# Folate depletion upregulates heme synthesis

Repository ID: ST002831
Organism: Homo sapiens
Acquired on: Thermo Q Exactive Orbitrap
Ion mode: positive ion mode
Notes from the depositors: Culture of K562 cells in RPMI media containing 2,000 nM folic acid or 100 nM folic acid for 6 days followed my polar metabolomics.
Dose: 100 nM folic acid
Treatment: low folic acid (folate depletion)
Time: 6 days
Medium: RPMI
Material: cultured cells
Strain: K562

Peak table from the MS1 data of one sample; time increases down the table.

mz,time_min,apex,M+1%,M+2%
711.937,10.75,2.0e5,-,-
613.160,10.75,1.6e5,-,-
257.077,10.75,1.6e5,-,-
233.113,10.75,1.2e5,-,-
307.006,10.75,1.1e5,-,-
228.050,10.79,1.2e6,10,-
367.027,10.79,7.0e5,15,-
136.061,10.79,6.0e5,-,-
273.037,10.79,5.2e5,-,-
617.824,10.79,4.7e5,-,-
345.044,10.79,3.9e5,-,-
618.199,10.79,3.9e5,-,-
248.088,10.79,3.3e5,-,-
291.011,10.79,2.4e5,-,-
310.096,10.79,2.4e5,-,-
392.094,10.79,2.2e5,-,-
711.864,10.79,1.9e5,-,-
194.118,10.79,1.8e5,-,-
618.450,10.79,1.8e5,-,-
705.797,10.79,1.7e5,-,-
317.048,10.79,1.5e5,-,-
823.595,10.79,1.3e5,-,-
261.037,10.79,1.3e5,-,-
414.972,10.79,1.3e5,-,-
261.072,10.79,1.2e5,-,-
447.068,10.83,1.5e6,13,-
324.059,10.83,1.1e6,-,-
276.071,10.83,7.1e5,-,-
303.082,10.83,6.3e5,-,-
706.083,10.83,5.2e5,-,-
706.227,10.83,4.9e5,-,-
187.035,10.83,3.8e5,-,-
195.038,10.83,3.4e5,-,-
706.370,10.83,3.4e5,-,-
179.049,10.83,3.1e5,-,-
336.104,10.83,3.0e5,-,-
705.940,10.83,3.0e5,-,-
360.140,10.83,2.8e5,-,-
112.051,10.83,2.4e5,-,-
209.017,10.83,2.1e5,-,-
